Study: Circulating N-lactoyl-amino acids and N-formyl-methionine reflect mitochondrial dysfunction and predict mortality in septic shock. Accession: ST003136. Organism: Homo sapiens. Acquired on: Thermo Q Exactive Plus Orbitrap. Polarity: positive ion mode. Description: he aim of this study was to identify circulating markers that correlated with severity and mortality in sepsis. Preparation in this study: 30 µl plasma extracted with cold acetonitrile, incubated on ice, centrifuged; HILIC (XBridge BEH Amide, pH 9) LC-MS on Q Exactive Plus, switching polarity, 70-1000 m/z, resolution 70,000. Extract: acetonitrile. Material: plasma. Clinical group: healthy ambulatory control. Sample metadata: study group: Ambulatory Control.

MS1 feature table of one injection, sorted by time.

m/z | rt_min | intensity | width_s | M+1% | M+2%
485.144 | 8.25 | 5.4e4 | 18 | - | -
134.094 | 8.25 | 4.6e4 | 29 | - | -
179.630 | 8.25 | 4.4e4 | 8 | - | -
190.157 | 8.25 | 3.4e4 | 10 | - | -
399.156 | 8.25 | 3.2e4 | 15 | - | -
120.081 | 8.25 | 3.0e4 | 18 | - | -
444.141 | 8.25 | 3.0e4 | 10 | - | -
507.125 | 8.25 | 2.9e4 | 23 | - | -
179.128 | 8.27 | 1.1e5 | 11 | - | -
514.096 | 8.27 | 9.0e4 | 25 | - | -
492.114 | 8.27 | 8.5e4 | 24 | - | -
357.249 | 8.27 | 7.9e4 | 11 | - | -
101.107 | 8.27 | 6.2e4 | 16 | - | -
536.078 | 8.27 | 5.0e4 | 23 | 42 | -
276.054 | 8.27 | 3.8e4 | 20 | - | -
247.043 | 8.27 | 3.5e4 | 21 | - | -
132.093 | 8.27 | 3.1e4 | 13 | - | -
114.091 | 8.29 | 4.3e5 | 9 | - | -
98.096 | 8.29 | 4.3e5 | 11 | - | -
117.074 | 8.29 | 3.6e5 | 42 | 9 | -
273.080 | 8.29 | 1.2e5 | 24 | - | -
124.087 | 8.29 | 1.2e5 | 167 | - | -
255.145 | 8.29 | 3.9e4 | 6 | - | -
130.107 | 8.29 | 2.8e4 | 24 | - | -
463.161 | 8.31 | 3.8e4 | 16 | - | -
209.128 | 8.33 | 6.3e4 | 11 | - | -
133.092 | 8.35 | 4.2e4 | 25 | - | -
116.066 | 8.35 | 4.2e4 | 25 | - | -
126.091 | 8.35 | 3.9e4 | 25 | - | -
114.066 | 8.38 | 1.7e5 | 161 | - | -
133.093 | 8.38 | 3.0e4 | 17 | - | -
163.108 | 8.42 | 3.4e4 | 47 | - | -
128.953 | 8.44 | 8.3e5 | 10 | - | -
114.091 | 8.44 | 4.6e5 | 353 | - | -
168.946 | 8.44 | 5.6e4 | 190 | - | -
130.159 | 8.44 | 5.1e4 | 281 | - | -
116.067 | 8.44 | 3.8e4 | 26 | - | -
130.123 | 8.57 | 9.6e4 | 12 | - | -
176.141 | 8.57 | 7.1e4 | 12 | - | -
197.126 | 8.57 | 5.3e4 | 12 | - | -
129.139 | 8.57 | 4.0e4 | 12 | - | -
158.118 | 8.57 | 3.2e4 | 17 | - | -
128.954 | 8.61 | 8.9e5 | 8 | 2 | -
175.150 | 8.61 | 3.8e4 | 13 | - | -
132.077 | 8.64 | 2.8e4 | 20 | - | -
128.953 | 8.68 | 8.3e5 | 8 | 2 | -
145.097 | 8.72 | 3.2e4 | 85 | - | -
309.165 | 8.74 | 7.6e4 | 64 | 18 | -
298.187 | 8.81 | 1.3e5 | 14 | 14 | -
708.038 | 8.98 | 3.0e4 | 48 | - | -
734.975 | 9.00 | 4.2e4 | 51 | - | -
756.957 | 9.03 | 3.1e4 | 41 | - | -
389.973 | 9.05 | 4.0e5 | 74 | 11 | -
302.019 | 9.05 | 1.3e5 | 66 | - | -
159.149 | 9.05 | 1.1e5 | 30 | - | -
324.001 | 9.05 | 8.4e4 | 64 | - | -
471.976 | 9.05 | 6.6e4 | 68 | - | -
365.996 | 9.05 | 5.5e4 | 61 | - | -
367.991 | 9.07 | 8.2e5 | 68 | 10 | 2
147.076 | 9.07 | 7.5e5 | 111 | - | -
344.014 | 9.07 | 1.8e5 | 61 | - | -
383.965 | 9.07 | 1.1e5 | 70 | 13 | -
565.927 | 9.07 | 3.1e4 | 82 | - | -
176.103 | 9.07 | 3.1e4 | 62 | - | -
465.968 | 9.15 | 1.4e5 | 70 | - | -
509.932 | 9.15 | 5.4e4 | 74 | - | -
348.014 | 9.15 | 5.0e4 | 60 | - | -
467.950 | 9.15 | 3.6e4 | 64 | - | -
405.947 | 9.18 | 9.9e4 | 74 | - | -
236.096 | 9.18 | 5.9e4 | 62 | - | -
712.993 | 9.18 | 5.5e4 | 53 | - | -
363.036 | 9.22 | 4.5e4 | 61 | - | -
331.054 | 9.24 | 2.1e5 | 90 | - | -
317.084 | 9.24 | 1.3e5 | 99 | 12 | -
445.968 | 9.24 | 4.0e4 | 75 | - | -
443.986 | 9.31 | 1.0e5 | 69 | - | -
315.065 | 9.31 | 5.1e4 | 57 | - | -
315.061 | 9.31 | 4.6e4 | 56 | - | -
119.082 | 9.31 | 3.9e4 | 309 | - | -
316.083 | 9.33 | 7.4e5 | 89 | - | -
487.950 | 9.33 | 1.1e5 | 74 | - | -
257.074 | 9.54 | 6.5e4 | 149 | - | -
147.076 | 9.57 | 5.7e5 | 55 | - | -
475.014 | 9.57 | 3.1e4 | 26 | - | -
171.076 | 9.57 | 3.0e4 | 166 | - | -
154.061 | 9.81 | 3.1e4 | 10 | - | -
154.061 | 9.92 | 3.6e4 | 265 | - | -
284.889 | 9.92 | 2.8e4 | 183 | - | -
142.948 | 10.09 | 6.0e5 | 117 | - | -
180.904 | 10.13 | 1.0e5 | 234 | - | -
128.953 | 10.20 | 7.3e5 | 196 | 2 | -
142.948 | 10.20 | 6.4e5 | 7 | - | -
147.113 | 10.20 | 5.6e5 | 9 | - | -
164.930 | 10.20 | 3.5e5 | 245 | - | -
136.062 | 10.20 | 1.0e5 | 520 | - | -
122.081 | 10.33 | 8.7e5 | 93 | - | -
175.119 | 10.33 | 8.6e5 | 15 | - | -
88.076 | 10.33 | 6.5e5 | 172 | - | -
142.948 | 10.33 | 6.0e5 | 15 | - | -
158.922 | 10.33 | 7.2e4 | 301 | - | -
